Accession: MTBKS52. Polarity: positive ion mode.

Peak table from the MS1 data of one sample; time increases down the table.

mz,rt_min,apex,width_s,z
499.409,12.01,1.5e1,5,-
394.348,12.02,1.8e1,6,-
327.264,12.02,9.1e0,5,-
572.444,12.03,3.9e1,5,-
100.015,12.03,1.4e1,5,-
128.955,12.04,2.8e1,10,-
528.418,12.05,6.4e1,6,-
397.344,12.05,2.2e1,4,-
102.094,12.05,1.0e1,6,-
142.993,12.07,1.3e1,7,-
529.424,12.08,2.8e1,6,-
223.987,12.08,1.4e1,3,-
113.967,12.09,6.2e1,48,-
350.325,12.10,1.6e1,7,-
423.336,12.11,6.4e1,5,-
143.964,12.11,4.2e1,18,-
455.304,12.11,3.1e1,4,-
411.354,12.11,2.1e1,5,1
112.966,12.11,1.7e1,6,-
336.301,12.12,5.7e1,7,-
371.281,12.12,3.7e1,8,-
277.183,12.13,3.3e1,8,-
115.964,12.13,2.6e1,3,-
371.288,12.13,3.2e1,6,-
243.890,12.13,1.6e1,3,-
125.970,12.13,9.7e0,5,-
394.353,12.14,3.1e1,4,-
327.259,12.14,1.7e1,6,-
112.519,12.15,2.3e1,11,-
130.970,12.15,2.0e1,7,-
117.964,12.15,1.5e1,13,-
169.979,12.15,9.1e0,5,-
100.011,12.16,1.6e1,8,-
437.349,12.17,1.1e1,4,-
113.964,12.18,4.8e1,6,-
349.302,12.19,4.7e1,11,-
576.410,12.19,1.1e1,7,-
115.966,12.19,3.7e1,36,-
305.265,12.20,1.5e1,4,-
394.365,12.22,2.3e1,5,-
142.990,12.23,1.3e1,5,-
102.092,12.23,9.1e0,3,-
380.344,12.24,2.4e1,3,-
130.972,12.24,1.1e1,4,-
143.964,12.24,4.0e1,8,-
243.890,12.24,2.0e1,5,-
165.990,12.24,1.3e1,5,-
223.988,12.25,1.5e1,4,-
182.969,12.26,3.0e1,5,-
579.304,12.26,1.8e1,4,-
139.989,12.27,5.2e1,4,-
366.382,12.27,3.8e1,12,-
100.014,12.30,1.5e1,8,-
178.995,12.30,1.4e1,4,-
112.965,12.30,1.2e1,9,-
140.956,12.30,9.4e0,8,-
112.521,12.31,2.6e1,4,-
125.965,12.31,1.2e1,8,-
113.016,12.33,2.5e1,23,-
512.408,12.33,1.0e1,8,-
182.975,12.34,2.9e1,7,-
140.992,12.34,2.3e1,5,-
350.333,12.34,1.4e1,7,-
101.509,12.34,9.3e0,8,-
241.884,12.35,2.1e1,4,-
371.287,12.35,1.8e1,4,-
130.974,12.35,1.6e1,6,-
410.347,12.35,1.5e1,4,-
139.991,12.35,6.5e1,24,-
158.961,12.35,5.1e1,7,-
243.888,12.35,1.9e1,3,-
143.962,12.36,3.7e1,17,-
165.988,12.37,2.0e1,4,-
335.269,12.38,1.5e1,3,-
141.962,12.39,6.3e1,14,-
145.956,12.39,1.9e1,10,-
242.889,12.39,1.0e1,3,-
349.306,12.40,1.0e1,3,-
102.091,12.41,1.1e1,4,-
367.382,12.41,1.0e1,3,-
128.952,12.43,2.4e1,2,-
243.891,12.47,2.3e1,4,-
113.017,12.47,2.3e1,5,-
184.988,12.48,4.0e1,4,-
144.986,12.48,1.0e1,5,-
141.964,12.49,5.7e1,5,-
241.890,12.49,3.1e1,19,-
137.971,12.49,1.7e1,6,-
101.013,12.49,1.1e1,3,-
115.969,12.52,2.6e1,5,-
140.964,12.55,1.4e1,4,-
101.508,12.55,1.1e1,5,-
125.966,12.56,1.1e1,8,-
186.971,12.57,4.4e1,4,-
144.983,12.57,1.1e1,5,-
523.370,12.58,2.3e1,5,-
114.016,12.58,1.4e1,4,-
137.966,12.59,1.5e1,3,-
182.969,12.61,3.9e1,4,-
141.964,12.62,5.2e1,10,-
101.506,12.62,1.4e1,3,-
184.986,12.63,4.6e1,4,-
154.973,12.63,1.9e1,4,-
101.073,12.63,1.5e1,5,-
474.341,12.65,1.2e1,5,-
102.092,12.65,9.1e0,6,-
158.965,12.66,4.3e1,35,-
149.027,12.66,2.9e1,11,-
517.383,12.66,1.2e1,5,-
380.334,12.68,1.0e1,6,-
429.317,12.69,3.2e1,4,-
100.012,12.69,1.8e1,9,-
117.959,12.69,1.8e1,5,-
130.970,12.69,1.4e1,5,-
100.963,12.71,9.6e0,4,-
473.346,12.72,2.9e1,4,-
517.371,12.72,1.9e1,6,-
468.401,12.73,3.8e1,8,1
101.069,12.73,1.6e1,6,-
256.924,12.73,1.4e1,3,-
111.985,12.74,1.1e1,5,-
243.887,12.75,3.2e1,5,-
424.368,12.75,2.1e1,6,-
452.393,12.75,1.9e1,3,-
128.957,12.75,1.7e1,10,-
429.325,12.79,5.2e1,13,-
101.507,12.79,1.2e1,6,-
184.989,12.80,5.3e1,38,-
141.000,12.80,3.2e1,10,-
430.330,12.82,1.8e1,3,-
223.991,12.82,1.8e1,7,-
100.015,12.82,1.4e1,6,-
140.956,12.82,1.2e1,7,-
140.994,12.84,3.3e1,28,-
117.964,12.84,1.8e1,13,-
125.970,12.84,1.3e1,4,-
182.973,12.84,3.3e1,13,-
364.329,12.84,1.0e1,4,-
178.992,12.84,9.8e0,4,-
473.354,12.85,2.6e1,7,-
142.993,12.85,1.2e1,4,-
512.428,12.87,1.2e1,5,-
144.980,12.87,1.2e1,3,-
256.923,12.89,1.1e1,4,-
101.014,12.89,9.1e0,4,-
385.306,12.90,3.0e1,5,-
128.952,12.90,1.7e1,8,-
338.284,12.90,1.5e1,4,-
284.920,12.90,1.1e1,11,-
125.967,12.90,1.3e1,5,-
385.299,12.91,3.3e1,13,-
408.370,12.91,2.2e1,12,-
141.960,12.92,4.7e1,5,-
111.983,12.92,1.5e1,8,-
394.361,12.93,1.9e1,4,-
117.966,12.95,1.3e1,4,-
873.528,12.95,1.1e1,3,-
101.070,12.97,1.3e1,4,-
465.231,12.98,9.1e0,5,-
570.460,12.99,1.5e1,6,-
101.507,12.99,1.1e1,4,-
144.984,13.00,1.2e1,7,-
531.270,13.01,1.2e1,7,-
101.011,13.01,1.3e1,5,-
112.518,13.02,3.1e1,16,-
165.987,13.03,1.6e1,4,-
338.283,13.04,2.4e1,8,-
113.017,13.05,3.9e1,27,-
473.260,13.05,9.1e0,3,-
243.888,13.06,3.7e1,8,-
100.014,13.06,2.3e1,26,-
142.991,13.06,2.2e1,6,-
141.959,13.06,4.2e1,7,-
873.531,13.07,1.1e1,6,1
341.365,13.08,1.8e1,8,-
319.287,13.08,1.2e1,7,-
182.973,13.09,4.4e1,14,-
113.964,13.10,2.9e1,5,-
117.963,13.10,1.8e1,15,-
128.954,13.12,1.6e1,4,-
429.340,13.14,1.1e1,6,-
634.468,13.14,1.0e1,2,-
141.989,13.15,2.6e1,4,-
385.304,13.15,2.0e1,4,-
137.966,13.15,1.2e1,11,-
526.441,13.16,2.1e1,5,-
113.019,13.17,2.4e1,5,-
139.993,13.17,6.3e1,5,-
145.959,13.17,2.5e1,10,-
101.078,13.17,1.1e1,6,-
115.967,13.19,3.4e1,45,-
156.992,13.19,1.6e1,6,-
140.997,13.20,3.6e1,20,-
178.990,13.20,1.5e1,4,-
223.986,13.21,2.0e1,4,-
256.912,13.21,1.3e1,3,-
113.967,13.23,3.2e1,8,-
112.520,13.23,2.9e1,5,-
158.963,13.23,2.8e1,4,-
114.018,13.23,1.0e1,4,-
341.367,13.26,1.8e1,6,-
101.011,13.26,1.0e1,12,-
125.968,13.27,1.3e1,6,-
182.967,13.28,3.4e1,5,-
165.992,13.28,2.1e1,12,-
182.197,13.28,9.4e0,4,-
144.986,13.28,1.6e1,5,-
570.476,13.28,1.3e1,5,-
156.994,13.28,1.1e1,3,-
184.986,13.29,5.5e1,3,-
114.013,13.30,9.1e0,3,-
241.894,13.31,2.6e1,6,-
243.890,13.32,3.5e1,8,-
101.075,13.32,1.6e1,7,-
141.959,13.34,3.7e1,5,-
113.967,13.34,3.2e1,9,-
313.923,13.34,1.2e1,5,-
111.521,13.35,5.4e1,91,-
153.966,13.36,1.0e1,4,-
243.884,13.37,3.2e1,4,-
526.443,13.37,1.1e1,3,-
101.507,13.38,1.3e1,14,-
337.282,13.39,3.3e1,14,-
145.957,13.39,2.9e1,9,-
138.982,13.39,1.4e1,7,-
128.953,13.40,1.2e1,7,-
113.017,13.41,3.4e1,22,-
142.991,13.41,2.0e1,7,-
156.993,13.41,1.3e1,6,-
101.010,13.41,1.2e1,5,-
443.343,13.42,1.5e1,3,-
137.965,13.43,1.5e1,12,-
241.894,13.45,2.0e1,6,-
284.919,13.45,1.7e1,6,-
111.523,13.45,6.3e1,12,-
141.986,13.45,4.6e1,10,-
178.994,13.45,1.6e1,4,-
141.959,13.46,4.1e1,10,-
100.012,13.47,2.2e1,16,-
144.987,13.47,1.4e1,3,-
184.988,13.49,5.8e1,7,-
113.965,13.49,3.3e1,4,-
154.973,13.49,2.1e1,7,-
125.967,13.49,1.4e1,5,-
165.990,13.50,2.0e1,10,-
128.956,13.50,1.3e1,7,-
112.518,13.50,3.0e1,22,-
141.000,13.52,3.5e1,8,-
448.275,13.52,1.7e1,5,-
101.507,13.52,1.6e1,4,-
100.959,13.52,1.0e1,7,-
337.280,13.53,2.7e1,4,-
138.976,13.54,1.2e1,3,-
223.998,13.55,1.5e1,3,-
114.013,13.55,1.0e1,9,-
158.964,13.56,2.1e1,3,-
245.886,13.56,1.8e1,10,-
243.890,13.56,4.1e1,8,-
271.103,13.56,2.0e1,9,-
117.964,13.56,1.5e1,3,-
484.284,13.56,1.4e1,4,-
271.099,13.57,2.6e1,7,-
113.964,13.58,2.1e1,7,-
580.206,13.58,1.3e1,4,-
421.369,13.59,1.1e1,3,-
241.884,13.60,2.6e1,6,-
641.123,13.60,1.0e1,3,-
140.996,13.61,4.5e1,12,-
145.958,13.61,2.7e1,9,-
142.993,13.61,2.2e1,10,-
223.993,13.61,2.1e1,7,-
537.197,13.61,1.9e1,6,-
256.921,13.61,1.5e1,11,-
506.252,13.61,1.1e1,8,-
137.973,13.63,1.3e1,8,-
144.982,13.64,1.4e1,5,-
284.921,13.65,1.7e1,5,-
140.999,13.67,4.0e1,12,-
286.918,13.67,1.1e1,4,-
304.979,13.67,1.7e1,3,-
506.262,13.67,1.5e1,6,-
111.522,13.68,6.1e1,33,-
158.965,13.68,2.4e1,7,-
639.134,13.68,1.9e1,8,-
128.954,13.68,1.2e1,6,-
422.371,13.68,1.0e1,4,-
186.982,13.70,3.0e1,3,-
290.613,13.71,3.5e1,12,-
142.992,13.71,2.8e1,8,-
965.550,13.71,2.2e1,6,-
156.995,13.71,1.3e1,11,-
337.278,13.71,1.2e1,4,-
300.978,13.72,1.0e1,8,-
483.278,13.72,6.5e1,4,-
270.100,13.72,5.3e1,7,-
641.136,13.72,1.3e1,7,-
141.988,13.73,3.2e1,3,-
165.990,13.74,2.4e1,4,-
466.271,13.75,3.8e1,11,-
141.960,13.75,3.5e1,6,-
140.958,13.75,1.7e1,5,-
113.966,13.76,2.3e1,6,-
241.885,13.76,2.3e1,9,-
304.982,13.76,2.0e1,4,-
524.381,13.76,1.3e1,4,-
466.447,13.76,1.2e1,3,-
112.519,13.77,4.3e1,26,-
270.597,13.77,1.6e1,5,-
422.380,13.77,1.4e1,7,-
540.464,13.77,1.3e1,6,-
143.961,13.78,6.2e1,6,-
165.994,13.78,1.9e1,7,-
100.011,13.78,1.8e1,6,-
578.197,13.78,1.6e1,6,-
128.962,13.78,1.1e1,3,-
101.073,13.78,2.1e1,15,-
245.878,13.78,1.8e1,5,-
101.010,13.78,1.7e1,6,-
313.255,13.79,1.2e1,3,-
834.639,13.80,1.0e1,4,-
377.332,13.80,1.0e1,5,-
138.977,13.81,1.6e1,6,-
539.195,13.82,4.5e1,4,-
223.993,13.82,2.4e1,6,-
243.887,13.83,4.2e1,5,-
639.143,13.83,1.1e1,2,-
101.506,13.83,1.0e1,4,-
100.015,13.84,2.4e1,7,-
313.909,13.84,1.2e1,4,-
156.990,13.84,1.1e1,3,-
466.438,13.84,9.1e0,6,-
128.954,13.85,1.2e1,4,-
114.019,13.85,1.1e1,5,-
149.027,13.85,1.0e1,6,-
380.340,13.86,1.3e1,4,-
429.325,13.88,1.7e1,5,-
482.425,13.88,1.2e1,4,-
223.990,13.89,2.6e1,4,-
408.377,13.89,1.5e1,4,-
241.883,13.90,2.9e1,5,-
117.962,13.90,1.4e1,7,-
128.951,13.90,9.1e0,5,-
241.894,13.91,1.9e1,7,-
165.987,13.91,1.4e1,4,-
125.969,13.91,1.1e1,5,-
634.639,13.93,1.0e1,8,-
751.526,13.94,1.1e1,4,-
114.016,13.94,9.1e0,7,-
245.885,13.95,2.5e1,11,-
165.991,13.96,1.7e1,6,-
746.578,13.96,1.0e1,5,-
424.377,13.96,9.1e0,4,-
241.888,13.97,2.5e1,5,-
223.995,13.97,2.3e1,4,-
117.965,13.97,1.5e1,5,-
284.913,13.98,2.5e1,4,-
594.594,13.98,1.1e1,5,-
101.008,13.99,1.4e1,5,-
102.089,13.99,1.1e1,6,-
140.997,13.99,4.7e1,13,-
658.521,14.00,1.5e1,6,-
144.986,14.00,1.4e1,6,-
408.371,14.00,1.2e1,4,-
182.968,14.03,3.4e1,5,-
158.965,14.04,2.1e1,6,-
614.496,14.04,1.5e1,5,-
100.961,14.05,1.3e1,5,-
149.027,14.05,1.2e1,2,-
182.203,14.05,1.0e1,4,-
466.413,14.05,1.7e1,3,-
554.499,14.05,1.3e1,4,-
141.962,14.07,3.0e1,5,-
101.012,14.07,1.2e1,5,-
634.646,14.07,9.1e0,5,-
241.882,14.08,2.1e1,5,-
795.539,14.08,1.0e1,5,-
110.020,14.09,2.4e1,21,-
100.012,14.09,2.3e1,15,-
101.508,14.10,1.6e1,9,-
337.278,14.10,1.5e1,4,-
378.362,14.10,9.1e0,3,-
156.989,14.11,1.0e1,3,-
243.888,14.12,5.5e1,22,-
790.580,14.12,1.4e1,2,-
313.918,14.13,1.2e1,7,-
223.992,14.14,2.3e1,5,-
422.399,14.14,1.6e1,5,-
661.248,14.14,1.1e1,4,-
100.011,14.16,2.5e1,3,-
117.963,14.16,1.4e1,12,-
399.310,14.16,1.3e1,7,-
279.233,14.17,3.3e1,4,-
424.370,14.18,1.1e1,3,-
702.538,14.19,1.2e1,7,-
113.017,14.20,3.6e1,45,-
186.986,14.20,3.5e1,4,-
142.993,14.20,2.4e1,18,-
284.909,14.20,2.4e1,7,-
182.967,14.21,4.2e1,3,-
566.576,14.21,1.3e1,10,-
